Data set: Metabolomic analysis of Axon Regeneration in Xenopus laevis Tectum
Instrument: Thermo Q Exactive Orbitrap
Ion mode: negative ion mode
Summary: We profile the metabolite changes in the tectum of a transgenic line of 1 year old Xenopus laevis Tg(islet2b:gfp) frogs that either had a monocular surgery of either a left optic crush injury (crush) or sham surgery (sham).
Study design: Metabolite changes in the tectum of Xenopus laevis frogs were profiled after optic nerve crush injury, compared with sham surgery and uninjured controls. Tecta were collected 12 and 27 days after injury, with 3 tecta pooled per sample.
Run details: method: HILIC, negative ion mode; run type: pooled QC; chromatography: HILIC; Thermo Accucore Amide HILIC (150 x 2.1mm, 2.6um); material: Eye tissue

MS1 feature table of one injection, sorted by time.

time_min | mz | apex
1.98 | 127.8963 | 4.3e3
1.98 | 271.7439 | 4.2e3
1.98 | 351.9109 | 4.1e3
2.00 | 205.8394 | 1.5e5
2.00 | 107.9927 | 1.5e5
2.00 | 92.0059 | 1.1e5
2.00 | 137.0082 | 6.4e4
2.00 | 421.2272 | 6.2e4
2.00 | 93.0067 | 4.4e4
2.00 | 190.9280 | 4.3e4
2.00 | 128.9586 | 3.8e4
2.00 | 180.9725 | 3.7e4
2.00 | 129.9748 | 2.5e4
2.00 | 248.9606 | 2.0e4
2.00 | 91.0006 | 1.9e4
2.00 | 102.9557 | 1.5e4
2.00 | 146.9651 | 1.5e4
2.00 | 172.8672 | 1.2e4
2.00 | 196.9466 | 1.2e4
2.00 | 203.8441 | 1.1e4
2.00 | 325.1847 | 1.1e4
2.00 | 91.0112 | 7.8e3
2.00 | 144.8940 | 7.7e3
2.00 | 90.9932 | 6.2e3
2.00 | 339.2003 | 4.9e3
2.00 | 258.8194 | 4.8e3
2.00 | 485.6317 | 4.2e3
2.02 | 208.9875 | 7.4e3
2.04 | 212.9789 | 1.2e5
2.04 | 200.8050 | 3.0e4
2.04 | 168.9887 | 2.2e4
2.04 | 105.9593 | 2.1e4
2.04 | 78.9176 | 1.3e4
2.04 | 240.7608 | 8.4e3
2.05 | 144.9909 | 2.2e4
2.09 | 222.7646 | 3.8e4
2.09 | 224.7627 | 2.8e4
2.09 | 220.7666 | 1.6e4
2.09 | 226.7608 | 7.1e3
2.10 | 162.8383 | 1.4e5
2.10 | 285.7080 | 5.2e4
2.10 | 283.7100 | 2.1e4
2.10 | 126.9213 | 1.8e4
2.10 | 289.7031 | 1.7e4
2.10 | 331.6555 | 4.1e3
2.12 | 244.7558 | 8.2e3
2.14 | 242.7584 | 1.2e4
2.17 | 178.9766 | 1.0e5
2.17 | 162.9816 | 9.3e4
2.17 | 82.9529 | 4.0e4
2.17 | 144.9909 | 2.3e4
2.17 | 195.8056 | 1.3e4
2.17 | 224.9826 | 1.1e4
2.17 | 148.9517 | 9.6e3
2.19 | 162.8385 | 2.1e5
2.19 | 245.7525 | 9.5e4
2.19 | 134.0463 | 7.7e4
2.19 | 255.8223 | 6.7e4
2.19 | 214.1347 | 6.6e4
2.19 | 198.8080 | 6.5e4
2.19 | 164.8354 | 6.4e4
2.19 | 252.0143 | 6.3e4
2.19 | 189.8576 | 4.0e4
2.19 | 200.8050 | 3.1e4
2.19 | 186.0014 | 3.0e4
2.19 | 190.9280 | 2.9e4
2.19 | 206.7890 | 2.7e4
2.19 | 180.9725 | 2.6e4
2.19 | 128.9586 | 2.5e4
2.19 | 180.8129 | 2.5e4
2.19 | 170.0232 | 2.3e4
2.19 | 237.7650 | 2.2e4
2.19 | 259.8165 | 2.1e4
2.19 | 124.9233 | 2.1e4
2.19 | 194.9882 | 2.0e4
2.19 | 138.0047 | 1.9e4
2.19 | 248.9607 | 1.7e4
2.19 | 182.8100 | 1.3e4
2.19 | 180.0521 | 1.3e4
2.19 | 146.9378 | 9.1e3
2.19 | 157.8718 | 8.6e3
2.19 | 146.9651 | 8.6e3
2.19 | 382.1638 | 8.4e3
2.19 | 236.0959 | 8.2e3
2.19 | 301.7695 | 6.8e3
2.19 | 181.8369 | 6.6e3
2.19 | 119.9460 | 5.5e3
2.19 | 231.9456 | 5.5e3
2.19 | 215.9711 | 5.3e3
2.19 | 251.7870 | 5.0e3
2.19 | 834.5089 | 5.0e3
2.19 | 256.8222 | 5.0e3
2.19 | 249.7892 | 4.2e3
2.19 | 299.7718 | 4.2e3
2.19 | 258.8191 | 4.1e3
2.19 | 362.9701 | 4.0e3
2.21 | 162.8383 | 2.1e5
2.21 | 186.1032 | 7.1e4
2.21 | 196.8109 | 6.1e4
2.21 | 135.9700 | 2.6e4
2.21 | 204.7911 | 2.5e4
2.21 | 199.7996 | 6.6e3
2.21 | 131.0353 | 4.9e3
2.23 | 80.9736 | 1.8e5
2.23 | 165.0005 | 1.7e5
2.23 | 134.8641 | 1.4e5
2.23 | 134.8650 | 8.9e4
2.23 | 107.9927 | 4.7e4
2.23 | 191.0000 | 3.3e4
2.23 | 126.9213 | 2.8e4
2.23 | 84.9500 | 2.7e4
2.23 | 80.9156 | 2.5e4
2.23 | 78.9176 | 2.2e4
2.23 | 172.0910 | 2.0e4
2.23 | 197.0425 | 1.8e4
2.23 | 594.3228 | 1.6e4
2.23 | 208.7862 | 1.6e4
2.23 | 195.8158 | 1.5e4
2.23 | 383.1576 | 1.5e4
2.23 | 172.0203 | 8.8e3
2.23 | 190.0037 | 8.0e3
2.23 | 102.9557 | 7.8e3
2.23 | 329.1316 | 7.4e3
2.23 | 286.0895 | 6.4e3
2.23 | 368.0842 | 5.1e3
2.23 | 224.0772 | 4.7e3
2.23 | 197.8351 | 4.5e3
2.23 | 427.1079 | 4.4e3
2.23 | 423.2075 | 4.4e3
2.23 | 164.1016 | 4.1e3
2.30 | 156.0558 | 8.8e3
2.31 | 80.9736 | 9.6e4
2.31 | 214.1347 | 5.9e4
2.35 | 193.8151 | 1.9e5
2.35 | 134.8648 | 1.7e5
2.35 | 287.0846 | 1.7e5
2.35 | 178.8149 | 1.6e5
2.35 | 136.8622 | 1.2e5
2.35 | 176.8168 | 1.2e5
2.35 | 205.8394 | 1.1e5
2.35 | 207.8365 | 1.1e5
2.35 | 134.0463 | 1.0e5
2.35 | 257.8194 | 1.0e5
2.35 | 255.8223 | 9.9e4
2.35 | 164.8354 | 9.6e4
2.35 | 198.8080 | 8.6e4
2.35 | 139.0010 | 7.8e4
2.35 | 196.8110 | 6.8e4
2.35 | 187.8605 | 6.6e4
2.35 | 148.0066 | 5.9e4
2.35 | 186.0015 | 5.3e4
2.35 | 155.8734 | 5.1e4
2.35 | 381.1606 | 4.3e4
2.35 | 189.8576 | 4.2e4
2.35 | 136.8610 | 4.1e4
2.35 | 164.0041 | 4.0e4
2.35 | 170.0232 | 3.8e4
2.35 | 209.8335 | 3.6e4
2.35 | 135.9701 | 3.3e4
2.35 | 259.8165 | 3.0e4
2.35 | 84.9500 | 2.8e4
2.35 | 300.0969 | 2.7e4
2.35 | 231.9317 | 2.6e4
2.35 | 107.9927 | 2.6e4
2.35 | 180.8121 | 2.5e4
2.35 | 180.9725 | 2.5e4
2.35 | 206.7891 | 2.4e4
2.35 | 123.9011 | 2.4e4
2.35 | 197.0426 | 2.2e4
2.35 | 180.8991 | 2.2e4
2.35 | 197.8123 | 2.1e4
2.35 | 138.8593 | 2.1e4
2.35 | 157.8716 | 2.1e4
2.35 | 158.8460 | 2.0e4
2.35 | 197.8026 | 1.8e4
2.35 | 277.1309 | 1.7e4
2.35 | 195.8058 | 1.6e4
2.35 | 250.1118 | 1.6e4
2.35 | 91.0022 | 1.6e4
2.35 | 383.1576 | 1.5e4
2.35 | 208.7863 | 1.5e4
2.35 | 170.8702 | 1.5e4
2.35 | 166.8325 | 1.4e4
2.35 | 316.9483 | 1.3e4
2.35 | 249.0995 | 1.3e4
2.35 | 172.8672 | 1.1e4
2.35 | 157.8702 | 1.1e4
2.35 | 146.9378 | 1.1e4
2.35 | 172.0204 | 1.1e4
2.35 | 231.0710 | 1.1e4
2.35 | 236.0959 | 1.1e4
2.35 | 118.0135 | 1.0e4
2.35 | 199.7995 | 9.5e3
2.35 | 245.9474 | 9.4e3
2.35 | 177.8442 | 9.1e3
2.35 | 189.9311 | 9.0e3
2.35 | 321.1031 | 8.9e3
2.35 | 179.8397 | 8.7e3
2.35 | 191.8547 | 8.5e3
2.35 | 125.8981 | 7.7e3
2.35 | 223.7983 | 7.4e3
2.35 | 305.9636 | 7.4e3
2.35 | 218.0085 | 7.0e3
2.35 | 253.0178 | 6.9e3
2.35 | 273.8275 | 6.7e3
2.35 | 182.8962 | 6.7e3
2.35 | 161.8491 | 6.7e3
2.35 | 222.8112 | 6.6e3
2.35 | 253.8270 | 6.3e3
2.35 | 256.8221 | 6.2e3
2.35 | 179.9022 | 5.9e3
2.35 | 163.8463 | 5.9e3
2.35 | 181.8368 | 5.8e3
2.35 | 214.8797 | 5.5e3
2.35 | 225.8972 | 5.4e3
2.35 | 102.9556 | 5.3e3
2.35 | 408.1796 | 5.3e3
2.35 | 332.9225 | 5.1e3
2.35 | 192.9285 | 4.9e3
2.35 | 119.9460 | 4.6e3
2.35 | 221.8523 | 4.6e3
2.35 | 213.9731 | 4.5e3
2.35 | 265.8513 | 4.5e3
2.35 | 249.7894 | 4.4e3
2.35 | 211.8306 | 4.3e3
2.35 | 249.9423 | 4.2e3
2.35 | 150.0024 | 4.1e3
2.35 | 172.0271 | 4.0e3
2.35 | 217.8654 | 3.9e3
2.37 | 186.1032 | 9.8e4
2.37 | 173.0845 | 4.4e4
2.37 | 137.0083 | 2.7e4
2.37 | 144.9909 | 2.4e4
2.37 | 172.0834 | 2.2e4
2.37 | 248.0402 | 1.9e4
2.37 | 248.9606 | 1.7e4
2.37 | 84.9894 | 1.1e4
2.37 | 231.9456 | 6.5e3
2.37 | 172.0935 | 6.2e3
2.37 | 146.9651 | 5.8e3
2.37 | 301.7696 | 5.7e3
2.37 | 264.9347 | 5.6e3
2.37 | 332.1233 | 5.1e3
2.37 | 252.1088 | 4.2e3
2.38 | 194.9882 | 1.7e4
2.38 | 156.0559 | 1.5e4
2.38 | 112.9865 | 1.4e4
2.38 | 172.0840 | 1.3e4
2.38 | 131.0353 | 5.3e3
2.38 | 368.0843 | 5.1e3
2.40 | 82.9529 | 8.3e4
2.40 | 257.0530 | 1.7e4
2.40 | 221.8004 | 8.0e3
2.40 | 219.8552 | 7.3e3
2.40 | 159.8686 | 6.2e3
2.42 | 112.9824 | 1.4e4
2.44 | 80.9736 | 1.8e5
2.44 | 82.9707 | 7.1e4
2.44 | 107.9927 | 3.9e4
2.44 | 105.0182 | 5.9e3
2.44 | 102.9557 | 4.3e3
2.45 | 162.8384 | 1.1e5
2.45 | 135.0296 | 4.0e3
2.52 | 352.0730 | 4.0e4
2.54 | 178.9767 | 1.3e5
2.54 | 82.9707 | 3.6e4
2.58 | 193.8151 | 1.2e5
2.58 | 134.0463 | 5.3e4
2.58 | 196.8109 | 4.6e4
2.58 | 68.9944 | 4.0e4
2.58 | 172.0831 | 3.4e4
2.58 | 190.9280 | 2.2e4
2.58 | 156.0559 | 2.1e4
2.58 | 195.8057 | 1.2e4
2.58 | 179.8413 | 4.4e3
2.58 | 131.0350 | 4.1e3
2.61 | 84.9500 | 8.8e4
2.61 | 128.9586 | 3.4e4
2.61 | 171.0073 | 2.5e4
2.61 | 180.9725 | 2.0e4
2.61 | 197.8126 | 1.6e4
2.61 | 129.9748 | 1.3e4
2.61 | 118.0136 | 1.1e4
2.61 | 170.0232 | 9.9e3
2.61 | 80.9732 | 9.8e3
2.61 | 124.9233 | 9.4e3
2.61 | 190.0539 | 6.5e3
2.61 | 316.9482 | 6.2e3
2.61 | 264.9348 | 4.9e3
2.61 | 286.0890 | 4.7e3
2.63 | 132.8669 | 2.1e5
2.63 | 135.0303 | 1.5e5
2.63 | 193.8152 | 1.3e5
2.63 | 165.0005 | 1.3e5
2.63 | 186.1032 | 1.3e5
2.63 | 255.8224 | 9.2e4
2.63 | 164.8354 | 8.1e4
2.63 | 198.8080 | 5.9e4
2.63 | 173.0845 | 5.5e4
2.63 | 186.0015 | 3.9e4
2.63 | 181.0362 | 3.6e4
2.63 | 259.8166 | 3.2e4
2.63 | 135.9701 | 3.2e4
2.63 | 164.0041 | 3.2e4
2.63 | 172.0832 | 3.0e4
2.63 | 176.8168 | 2.8e4
2.63 | 191.0000 | 2.7e4
2.63 | 300.0971 | 2.6e4
2.63 | 156.0560 | 2.2e4
2.63 | 252.0144 | 2.1e4
2.63 | 158.8459 | 1.9e4
2.63 | 105.9593 | 1.4e4
2.63 | 181.8369 | 1.0e4
2.63 | 166.8325 | 9.8e3
2.63 | 214.8798 | 9.2e3
2.63 | 231.0710 | 9.1e3
2.63 | 191.8547 | 8.8e3
2.63 | 225.8972 | 8.3e3
2.63 | 206.7890 | 7.6e3
2.63 | 221.8523 | 7.3e3
2.63 | 185.8652 | 6.5e3
2.63 | 204.7913 | 6.4e3
2.63 | 256.8222 | 6.0e3
2.63 | 217.8654 | 5.9e3
2.63 | 192.9285 | 5.9e3
2.63 | 172.0268 | 5.3e3
2.63 | 196.9466 | 5.2e3
2.63 | 208.7863 | 4.8e3
2.63 | 218.0877 | 4.3e3
2.65 | 134.8640 | 1.4e5
2.65 | 257.8195 | 1.0e5
2.65 | 190.9280 | 6.9e4
2.65 | 189.8576 | 4.8e4
2.65 | 68.9945 | 4.4e4
2.65 | 222.8297 | 1.8e4
2.65 | 224.8268 | 1.7e4
2.65 | 146.9378 | 1.4e4
2.65 | 215.8683 | 1.1e4
2.65 | 273.8275 | 7.5e3
2.66 | 128.9586 | 3.2e4
2.66 | 180.8991 | 2.8e4
2.66 | 137.0082 | 2.5e4
2.66 | 170.8702 | 1.8e4
2.66 | 172.8672 | 1.4e4
2.66 | 189.9311 | 1.0e4
2.66 | 182.8962 | 1.0e4
2.66 | 190.0037 | 8.6e3
2.66 | 288.0883 | 8.2e3
2.66 | 258.8192 | 7.9e3
2.66 | 275.8245 | 7.5e3
2.66 | 136.9089 | 7.3e3
2.66 | 219.8552 | 7.2e3
2.66 | 253.8270 | 7.0e3
2.66 | 146.9651 | 7.0e3
2.66 | 286.0895 | 6.3e3
2.66 | 226.8238 | 5.2e3
2.66 | 188.9327 | 5.0e3
2.66 | 207.9182 | 4.9e3
2.66 | 299.8665 | 3.9e3
2.70 | 178.9767 | 7.5e4
2.70 | 173.0844 | 2.9e4
2.73 | 135.0303 | 1.8e5
2.73 | 134.8640 | 1.0e5
2.73 | 164.8354 | 8.3e4
2.73 | 134.8651 | 6.6e4
2.73 | 139.0010 | 4.2e4
2.73 | 135.9701 | 3.0e4
2.73 | 128.9586 | 2.7e4
2.73 | 170.8703 | 1.9e4
2.73 | 300.0970 | 1.9e4
2.73 | 146.9378 | 1.7e4
2.73 | 248.9607 | 1.6e4
2.73 | 218.1031 | 1.6e4
2.73 | 172.8672 | 1.1e4
2.73 | 161.8417 | 1.0e4
2.73 | 138.0046 | 9.5e3
2.73 | 265.8512 | 7.2e3
2.73 | 253.8270 | 6.4e3
2.73 | 157.8623 | 4.7e3
2.73 | 271.0065 | 4.3e3
2.73 | 208.7863 | 4.2e3
2.73 | 261.8135 | 4.1e3
2.75 | 80.9736 | 2.1e5
2.75 | 82.9707 | 7.5e4
2.75 | 172.0834 | 2.7e4
2.75 | 186.0014 | 2.4e4
2.75 | 195.8055 | 8.2e3
2.77 | 82.9529 | 1.7e5
2.77 | 68.9944 | 5.6e4
2.80 | 178.9766 | 1.5e5
2.80 | 162.9816 | 9.2e4
2.80 | 352.0730 | 4.1e4
2.80 | 224.9826 | 1.7e4
2.80 | 156.0559 | 1.6e4
2.80 | 84.9894 | 1.6e4
2.80 | 148.9517 | 1.2e4
2.82 | 186.0014 | 2.2e4
2.82 | 199.7996 | 6.6e3
2.84 | 144.9909 | 3.1e4
2.84 | 172.0835 | 3.0e4
